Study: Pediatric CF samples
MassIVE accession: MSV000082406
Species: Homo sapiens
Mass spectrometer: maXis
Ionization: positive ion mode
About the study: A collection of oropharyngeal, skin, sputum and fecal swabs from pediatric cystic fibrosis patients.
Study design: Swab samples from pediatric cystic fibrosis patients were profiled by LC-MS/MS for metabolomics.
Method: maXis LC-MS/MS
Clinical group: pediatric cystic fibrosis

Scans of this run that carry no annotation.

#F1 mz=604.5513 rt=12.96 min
255.229, 100
283.258, 27
256.233, 25
261.110, 17
365.132, 16
125.127, 13
159.115, 12
291.186, 11
295.196, 11
337.106, 11
602.471, 11
107.083, 9
187.142, 9
54.002, 9
161.126, 9
323.994, 8
135.116, 8
151.113, 8
366.341, 8
563.678, 8
297.264, 7
127.107, 7
158.960, 7
284.267, 7
602.400, 7
124.084, 6
301.266, 6
368.131, 6
413.060, 6
136.082, 6
226.945, 6
340.015, 6
129.004, 5
162.994, 5
327.298, 5
395.365, 5

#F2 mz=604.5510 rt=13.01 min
255.229, 100
256.230, 17
365.136, 17
291.196, 13
283.256, 12
241.190, 7
134.997, 7
107.080, 6
601.503, 6
139.111, 6
195.120, 5
297.269, 5
233.111, 5
301.014, 5
261.152, 4
147.003, 4
209.070, 4
284.268, 4
162.991, 4
292.191, 4
98.099, 4
216.991, 4
133.095, 4
469.429, 4
311.290, 4
337.098, 4
312.298, 4
211.200, 4
343.280, 4
311.828, 3
265.141, 3
188.923, 3
207.209, 3
233.054, 3
396.375, 3
200.817, 3

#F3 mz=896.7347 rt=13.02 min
283.260, 100
896.738, 38
284.264, 23
894.713, 16
679.517, 8
327.291, 7
227.168, 6
309.224, 6
893.750, 6
496.334, 6
123.116, 6
233.174, 5
207.135, 5
291.222, 5
115.069, 5
618.552, 5
365.141, 5
407.311, 5
327.913, 5
463.401, 5
284.899, 5
174.118, 5
213.103, 5
893.716, 5
584.477, 5
117.087, 5
511.428, 5
600.477, 5
136.118, 5
195.796, 5
409.282, 5
681.547, 5
565.406, 4
654.510, 4
133.080, 4
273.189, 4

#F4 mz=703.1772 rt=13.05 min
365.133, 100
233.171, 27
701.534, 21
447.296, 20
117.086, 20
679.456, 15
349.257, 14
621.418, 13
311.293, 12
506.338, 11
360.744, 11
115.074, 9
312.295, 9
700.526, 9
215.141, 9
175.128, 8
563.371, 8
448.307, 8
389.250, 7
226.944, 7
505.336, 7
273.178, 7
379.240, 7
253.187, 6
331.206, 6
622.420, 6
291.217, 6
409.262, 6
157.120, 6
307.254, 6
496.831, 6
371.106, 6
367.262, 6
561.354, 6
108.088, 6
177.105, 5

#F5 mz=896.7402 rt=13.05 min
283.260, 100
896.743, 55
284.265, 28
893.724, 17
117.088, 15
589.486, 10
893.673, 10
133.081, 9
583.464, 9
483.358, 9
892.677, 8
218.914, 8
586.509, 7
141.097, 7
226.952, 7
371.316, 7
892.724, 7
894.755, 7
451.373, 7
233.192, 7
260.134, 7
894.695, 6
158.965, 6
421.356, 6
138.123, 6
285.262, 6
327.284, 6
601.461, 6
539.355, 6
98.104, 6
360.305, 6
368.140, 6
473.391, 6
135.114, 6
186.126, 6
189.121, 6

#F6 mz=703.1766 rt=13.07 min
365.134, 100
175.129, 29
233.170, 28
117.087, 26
447.288, 22
389.246, 22
563.382, 21
157.120, 21
505.338, 21
679.460, 19
226.949, 15
621.415, 14
163.072, 12
351.222, 11
525.355, 10
234.177, 10
166.124, 10
448.292, 9
496.328, 9
699.544, 8
506.332, 8
362.923, 8
701.538, 8
438.285, 8
115.071, 8
467.309, 7
483.359, 7
215.167, 7
302.205, 7
291.213, 7
430.905, 7
622.420, 7
583.386, 7
342.220, 7
701.583, 6
616.456, 6

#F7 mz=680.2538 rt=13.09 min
365.134, 100
337.102, 41
366.137, 24
338.108, 7
367.142, 4

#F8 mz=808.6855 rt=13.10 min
283.262, 100
808.696, 24
284.266, 21
226.952, 14
135.112, 10
550.440, 9
805.682, 8
497.370, 8
806.565, 8
443.274, 8
806.689, 8
201.160, 8
371.316, 7
481.358, 7
93.067, 7
311.293, 6
468.302, 6
438.317, 6
783.868, 6
291.190, 6
149.133, 5
81.063, 5
521.358, 5
337.113, 5
784.556, 5
527.322, 5
233.049, 5
321.207, 5
493.342, 5
94.067, 5
183.098, 5
743.597, 5
413.376, 5
783.554, 5
137.096, 5
233.171, 5

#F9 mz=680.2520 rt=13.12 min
365.134, 100
337.103, 42
366.137, 21
338.107, 9
367.142, 3

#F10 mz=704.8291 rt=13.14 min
365.135, 100
233.172, 18
175.130, 18
366.138, 17
447.293, 14
505.329, 13
621.413, 10
679.458, 9
157.118, 8
467.307, 8
117.089, 7
389.249, 7
291.214, 6
226.945, 6
409.268, 5
563.378, 5
448.298, 5
157.099, 5
438.277, 4
438.792, 4
496.335, 4
215.144, 4
561.366, 3
367.136, 3
380.753, 3
525.850, 3
87.042, 3
195.146, 3
115.073, 3
622.412, 3
186.117, 3
244.164, 3
503.326, 3
176.134, 3
331.210, 3
294.938, 3

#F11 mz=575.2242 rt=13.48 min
337.103, 100
365.128, 42
261.109, 39
338.108, 23
366.132, 16
427.113, 10
262.109, 7
324.910, 7
512.246, 6
215.019, 5
391.039, 5
459.770, 5
163.072, 5
338.907, 5
400.911, 5
149.054, 5
455.279, 4
348.794, 4
477.996, 4
409.248, 4
95.081, 4
526.765, 4
165.997, 4
233.073, 4
389.097, 4
266.854, 4
189.037, 4
274.826, 4
489.234, 4
535.911, 4
264.160, 4
447.474, 4
155.003, 3
294.873, 3
418.852, 3
411.672, 3

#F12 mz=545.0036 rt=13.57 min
337.102, 100
399.079, 31
338.107, 26
233.076, 21
149.058, 18
371.087, 13
417.087, 12
285.061, 9
215.028, 8
389.096, 8
337.233, 6
466.121, 5
400.062, 5
105.031, 5
440.719, 5
426.252, 5
287.007, 4
447.228, 4
519.956, 4
201.070, 4
424.976, 4
477.173, 4
81.067, 4
339.111, 4
458.840, 4
350.831, 4
197.009, 4
428.768, 4
216.113, 3
298.863, 3
427.137, 3
267.888, 3
394.739, 3
427.097, 3
447.141, 3
389.828, 3

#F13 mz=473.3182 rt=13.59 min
200.058, 100
473.319, 87
202.054, 29
201.064, 14
268.126, 13
321.176, 11
174.010, 10
163.016, 10
354.826, 10
422.769, 9
283.034, 9
271.072, 9
417.316, 9
141.957, 9
161.999, 9
199.054, 8
255.118, 8
317.800, 8
282.804, 8
342.758, 8
312.832, 8
164.992, 8
200.121, 8
160.994, 7
232.903, 7
217.080, 7
311.078, 7
232.078, 7
351.881, 7
262.882, 7
258.929, 7
293.159, 7
261.008, 6
258.853, 6
273.788, 6
401.824, 6

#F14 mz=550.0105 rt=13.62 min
337.103, 100
338.106, 29
133.968, 21
526.987, 18
115.956, 15
233.076, 12
151.975, 5
351.306, 4
339.122, 4
507.499, 4
131.966, 4
509.948, 4
119.952, 4
387.050, 4
537.002, 4
433.052, 3
508.981, 3
480.218, 3
529.654, 3
384.088, 3
509.979, 3
95.008, 3
508.836, 3
540.165, 3
540.509, 3
478.476, 3
488.488, 3
521.034, 3
527.994, 3
436.847, 3
517.084, 3
194.050, 3
462.743, 3
512.341, 3
221.019, 3
455.786, 3

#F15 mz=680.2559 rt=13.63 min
365.134, 100
337.101, 52
366.139, 24
338.105, 11
367.138, 5

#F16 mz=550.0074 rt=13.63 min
337.102, 100
338.106, 22
233.077, 9
339.107, 8
526.986, 8
133.967, 7
151.975, 6
115.953, 6
508.975, 5
509.993, 4
519.244, 4
283.032, 3
284.923, 3
365.132, 3
340.117, 3
296.778, 3
531.674, 3
515.506, 3
367.142, 3
472.495, 3
113.961, 3
488.481, 3
235.142, 3
370.831, 3
415.827, 3
424.793, 3
529.269, 3
439.708, 2
383.101, 2
463.978, 2
397.853, 2
149.987, 2
472.190, 2
166.933, 2
300.865, 2
483.728, 2

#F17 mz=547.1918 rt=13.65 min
337.101, 100
338.113, 21
233.073, 17
399.078, 7
339.104, 7
149.061, 6
417.091, 5
407.246, 5
335.804, 5
95.010, 5
431.773, 5
178.998, 4
92.941, 4
150.099, 4
105.033, 4
132.004, 4
168.002, 4
133.969, 3
265.193, 3
327.056, 3
248.900, 3
115.952, 3
464.406, 3
132.100, 3
543.981, 3
235.003, 3
282.003, 3
256.973, 3
340.117, 3
395.746, 3
331.831, 3
233.957, 3
384.099, 3
432.026, 3
434.943, 3
184.949, 3

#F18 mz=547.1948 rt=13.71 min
337.102, 100
233.076, 10
133.966, 7
399.073, 7
338.108, 6
337.063, 4
151.984, 4
255.944, 3
281.022, 3
469.230, 3
158.900, 3
346.897, 3
327.653, 3
320.831, 3
233.113, 2
507.795, 2
430.939, 2
452.970, 2
149.055, 2
347.878, 2
393.013, 2
113.956, 2
268.057, 2
339.108, 2
365.851, 2
466.812, 2
479.808, 2
115.954, 2
459.159, 2
420.798, 2

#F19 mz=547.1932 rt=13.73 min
337.102, 100
233.073, 17
338.107, 12
133.963, 7
417.089, 5
365.135, 4
337.165, 4
403.962, 4
348.759, 4
395.480, 3
468.716, 3
216.028, 3
318.083, 3
113.956, 3
454.812, 3
289.058, 3
441.823, 3
505.869, 3
520.119, 3
407.967, 3
232.048, 3
482.730, 3
176.977, 3
267.050, 3
391.102, 3
211.906, 3
160.984, 2
346.772, 2
384.462, 2
372.979, 2
338.075, 2
310.948, 2
337.732, 2
372.039, 2
404.867, 2
534.728, 2

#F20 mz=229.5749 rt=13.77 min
105.029, 100
215.015, 21
149.057, 17
197.010, 11
148.986, 6
190.961, 6
106.031, 6
212.982, 6
134.009, 6
140.978, 5
105.073, 5
174.952, 5
175.005, 5
172.083, 5
122.951, 5
160.987, 5
152.018, 4
216.023, 4
113.957, 4
179.875, 4
134.969, 4
149.111, 4
150.059, 4
201.866, 4

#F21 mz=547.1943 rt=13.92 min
337.104, 100
233.073, 16
338.107, 14
339.104, 5
115.962, 3
384.903, 3
151.979, 3
337.028, 2
367.934, 2
151.073, 2
338.192, 2
399.084, 2
289.915, 2
389.820, 2
220.903, 2
405.008, 2
152.980, 2
402.969, 2
487.162, 2
339.885, 2
